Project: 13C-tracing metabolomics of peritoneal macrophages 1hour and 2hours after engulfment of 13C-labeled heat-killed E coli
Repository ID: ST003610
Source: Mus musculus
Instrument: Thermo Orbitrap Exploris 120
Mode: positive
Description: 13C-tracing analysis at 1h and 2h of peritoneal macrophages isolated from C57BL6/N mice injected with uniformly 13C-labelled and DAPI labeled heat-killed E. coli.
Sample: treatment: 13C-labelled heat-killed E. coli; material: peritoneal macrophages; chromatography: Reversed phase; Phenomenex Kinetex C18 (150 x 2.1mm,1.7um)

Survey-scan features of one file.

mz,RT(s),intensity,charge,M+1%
232.154,101,4.4e4,-,-
338.932,101,4.1e4,-,-
792.411,101,8.5e5,-,-
660.773,101,6.5e5,-,-
660.916,101,6.0e5,-,-
770.733,101,5.4e5,3,71
770.566,101,4.9e5,3,100
661.059,101,4.5e5,-,-
791.742,101,4.0e5,1,48
256.850,101,3.3e5,3,38
679.639,101,3.2e5,-,-
578.302,101,2.4e5,-,-
660.486,101,2.4e5,-,-
770.399,101,2.2e5,1,54
578.426,101,2.1e5,-,-
950.290,101,2.1e5,-,-
263.684,101,1.9e5,-,-
950.491,101,1.7e5,-,-
717.779,101,1.5e5,-,-
836.907,101,1.4e5,3,106
78.930,101,1.3e5,-,-
703.790,101,1.3e5,-,-
717.493,101,1.2e5,-,-
950.691,101,1.2e5,-,-
661.345,101,1.2e5,-,-
703.933,101,1.0e5,-,-
924.478,101,9.7e4,-,-
263.935,101,9.5e4,-,-
92.066,101,9.5e4,-,-
671.064,101,9.1e4,-,-
718.066,101,9.0e4,-,-
924.879,101,8.6e4,-,-
924.678,101,8.3e4,-,-
782.573,101,7.5e4,-,-
703.506,101,6.6e4,-,-
949.889,101,6.4e4,1,96
91.973,101,6.3e4,-,-
670.778,101,6.3e4,-,-
75.484,101,5.2e4,-,-
718.209,101,4.7e4,-,-
618.942,101,3.8e4,-,-
621.068,102,6.1e5,-,-
679.496,102,5.9e5,-,-
594.434,102,5.3e5,-,-
621.819,102,5.0e5,-,-
594.309,102,4.8e5,-,-
660.629,102,4.6e5,-,-
678.780,102,4.6e5,1,29
594.183,102,4.5e5,2,37
677.494,102,4.4e5,-,-
677.638,102,4.1e5,-,-
594.559,102,4.1e5,-,-
681.212,102,4.0e5,-,-
681.069,102,3.9e5,-,-
677.351,102,3.8e5,-,-
794.413,102,3.4e5,-,-
677.781,102,3.2e5,-,-
790.243,102,2.7e5,2,50
790.410,102,2.6e5,-,-
794.246,102,2.6e5,3,124
621.944,102,2.5e5,-,-
593.059,102,2.5e5,1,57
592.933,102,2.3e5,-,-
78.914,102,2.3e5,-,-
78.866,102,2.2e5,-,-
794.747,102,2.0e5,-,-
661.202,102,1.9e5,-,-
790.577,102,1.8e5,-,-
681.498,102,1.7e5,-,-
677.924,102,1.7e5,-,-
593.184,102,1.6e5,-,-
677.208,102,1.5e5,-,-
578.176,102,1.5e5,2,54
646.626,102,1.5e5,-,-
950.090,102,1.4e5,-,-
596.061,102,1.4e5,-,-
717.636,102,1.3e5,-,-
69.036,102,1.2e5,-,-
596.186,102,1.2e5,-,-
69.050,102,1.2e5,-,-
593.309,102,1.1e5,-,-
578.552,102,1.1e5,-,-
646.770,102,1.0e5,-,-
681.641,102,9.9e4,-,-
78.850,102,9.0e4,-,-
69.064,102,9.0e4,-,-
705.795,102,8.9e4,-,-
69.022,102,8.7e4,-,-
717.923,102,8.5e4,-,-
703.650,102,8.3e4,-,-
566.049,102,8.2e4,-,-
836.741,102,7.7e4,3,203
754.230,102,7.6e4,2,48
75.452,102,7.5e4,-,-
75.468,102,6.9e4,-,-
825.262,102,6.5e4,3,94
701.648,102,6.4e4,-,-
823.091,102,6.3e4,3,165
704.077,102,6.3e4,-,-
252.928,102,6.0e4,-,-
